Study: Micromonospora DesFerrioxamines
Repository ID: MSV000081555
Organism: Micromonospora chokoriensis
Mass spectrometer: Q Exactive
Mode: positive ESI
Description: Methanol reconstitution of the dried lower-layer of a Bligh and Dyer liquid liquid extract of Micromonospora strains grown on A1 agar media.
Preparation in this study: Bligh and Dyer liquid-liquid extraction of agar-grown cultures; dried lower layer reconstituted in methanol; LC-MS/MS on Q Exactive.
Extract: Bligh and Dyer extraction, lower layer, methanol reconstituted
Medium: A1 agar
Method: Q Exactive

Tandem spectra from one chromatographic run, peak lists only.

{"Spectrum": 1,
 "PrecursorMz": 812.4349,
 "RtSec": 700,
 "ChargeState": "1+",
 "masses": [84.0807, 165.1018, 183.1129, 201.1232, 202.1273, 363.1119, 381.1218, 388.2912, 396.1089, 397.3058, 398.1233, 401.2400, 411.3241, 423.1947, 425.2101, 427.1644, 440.1964, 441.2040, 444.1673, 458.2070, 523.2697, 540.2966, 541.3004, 580.2317, 606.3028, 622.3017, 766.3891, 812.4277],
 "heights": [15, 4, 5, 100, 4, 12, 30, 5, 5, 19, 4, 18, 4, 11, 14, 35, 6, 20, 20, 11, 4, 44, 5, 4, 4, 24, 18, 49]}

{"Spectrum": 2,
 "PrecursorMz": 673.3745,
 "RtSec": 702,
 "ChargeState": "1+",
 "masses": [163.0725, 177.0883, 178.0917, 193.0832, 207.0988, 208.1030, 239.1248, 253.1407, 269.1355, 283.1512, 284.1550, 329.1925],
 "heights": [2, 100, 3, 2, 100, 4, 2, 7, 11, 77, 4, 4]}

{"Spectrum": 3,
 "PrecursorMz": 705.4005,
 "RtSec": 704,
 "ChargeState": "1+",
 "masses": [60.0913, 84.0807, 87.0440, 89.0596, 96.9029, 107.9422, 109.8831, 113.8664, 133.0860, 147.9407, 153.0076, 169.1231, 177.0883, 181.8548, 201.1234, 207.0988, 208.1023, 253.1409, 269.1358, 283.1510, 289.2318, 299.0601, 329.1914, 334.1852],
 "heights": [2, 5, 2, 10, 3, 2, 2, 3, 4, 2, 2, 3, 70, 2, 17, 100, 4, 4, 17, 98, 3, 3, 5, 3]}

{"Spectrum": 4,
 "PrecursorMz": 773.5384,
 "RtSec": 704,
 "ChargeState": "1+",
 "masses": [84.0808, 165.1022, 183.1128, 191.1389, 201.1233, 202.1269, 283.1285, 383.2902, 384.2936, 391.2548, 392.2580, 401.2396, 402.2425],
 "heights": [7, 4, 5, 2, 100, 5, 4, 33, 4, 26, 3, 25, 3]}

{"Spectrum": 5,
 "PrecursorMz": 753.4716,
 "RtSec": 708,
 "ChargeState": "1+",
 "masses": [52.9197, 84.0807, 86.0964, 95.9738, 113.8672, 133.0859, 144.0887, 154.0866, 165.1021, 201.1233, 239.0493, 254.0817, 264.3219, 358.2227, 373.2979, 440.9795, 455.2224, 463.1691, 472.2238, 501.8851, 539.3754, 554.3105, 593.3834, 621.3809, 628.6970, 636.3151, 735.4579, 753.4641],
 "heights": [2, 6, 2, 2, 4, 2, 3, 2, 3, 59, 3, 3, 3, 3, 3, 3, 5, 3, 3, 3, 16, 5, 11, 13, 3, 4, 5, 100]}

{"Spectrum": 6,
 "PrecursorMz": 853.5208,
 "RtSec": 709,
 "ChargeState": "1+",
 "masses": [72.8753, 84.0808, 165.1020, 177.0884, 183.1130, 201.1232, 202.1270, 239.1173, 257.1288, 283.1291, 397.3062, 401.2403, 425.1982, 443.2088, 444.2128, 457.2457, 525.2158, 536.3611, 553.3884, 554.3948, 607.3992, 635.3948, 636.3981, 653.4072, 753.5050, 835.5101, 836.5107, 853.5215],
 "heights": [2, 12, 7, 7, 4, 100, 7, 4, 12, 4, 30, 32, 25, 41, 3, 13, 4, 13, 24, 3, 19, 39, 10, 7, 14, 9, 3, 48]}

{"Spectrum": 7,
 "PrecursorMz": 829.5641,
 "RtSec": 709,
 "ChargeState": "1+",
 "masses": [84.0807, 165.1022, 183.1127, 201.1232, 202.1269, 219.1338, 283.1286, 301.1391, 401.2394, 402.2429, 411.3218, 412.3253, 419.2501, 420.2532],
 "heights": [6, 4, 5, 100, 5, 24, 3, 6, 36, 4, 45, 6, 40, 4]}

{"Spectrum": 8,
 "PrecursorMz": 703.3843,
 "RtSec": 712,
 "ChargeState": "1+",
 "masses": [163.0725, 177.0882, 178.0916, 193.0832, 207.0987, 208.1028, 239.1249, 253.1406, 269.1354, 283.1510, 284.1547, 301.1616, 329.1927],
 "heights": [2, 92, 3, 2, 100, 3, 3, 8, 16, 95, 5, 4, 12]}

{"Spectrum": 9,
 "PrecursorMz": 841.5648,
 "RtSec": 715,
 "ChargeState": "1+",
 "masses": [84.0807, 154.0863, 165.1024, 183.1128, 201.1233, 202.1267, 219.1340, 283.1283, 301.1392, 324.2896, 401.2395, 402.2419, 419.2502, 420.2534, 423.3219, 424.3262, 541.4315],
 "heights": [6, 2, 3, 5, 100, 5, 25, 4, 7, 2, 30, 2, 40, 4, 48, 7, 2]}

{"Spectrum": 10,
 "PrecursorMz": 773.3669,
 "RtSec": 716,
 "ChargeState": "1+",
 "masses": [84.0807, 154.0861, 165.1021, 166.0861, 183.1128, 201.1232, 202.1270, 283.1285, 319.2336, 320.2358, 362.2384, 377.2388, 383.2894, 391.2547, 397.3059, 398.3083, 401.2393, 402.2422, 411.3218, 412.3263, 773.3648],
 "heights": [8, 3, 2, 2, 4, 100, 7, 5, 4, 2, 7, 12, 10, 9, 16, 2, 24, 5, 7, 3, 5]}

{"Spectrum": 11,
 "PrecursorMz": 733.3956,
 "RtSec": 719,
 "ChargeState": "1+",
 "masses": [59.0494, 89.0597, 117.0910, 163.0726, 177.0883, 178.0918, 207.0989, 208.1031, 239.1250, 253.1407, 269.1355, 283.1512, 284.1551, 301.1619, 329.1927, 345.1874, 359.2036, 377.2139],
 "heights": [12, 3, 4, 2, 82, 2, 95, 4, 4, 12, 23, 100, 5, 5, 12, 2, 2, 3]}

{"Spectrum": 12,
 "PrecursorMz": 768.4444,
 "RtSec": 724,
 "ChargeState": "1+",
 "masses": [84.0808, 165.1029, 185.1290, 201.1233, 283.1298, 319.2341, 347.2290, 355.1423, 372.1431, 385.2454, 401.2391, 423.3224, 451.2276, 454.1531, 455.1575, 455.4804, 457.2854, 469.2365, 486.2403, 522.3489, 539.3757, 540.3787, 568.3279, 593.3825, 621.3804, 622.3857, 650.3347, 739.4932],
 "heights": [16, 4, 4, 100, 4, 5, 22, 4, 3, 4, 15, 32, 3, 5, 4, 3, 5, 13, 4, 10, 23, 12, 32, 4, 9, 5, 12, 4]}
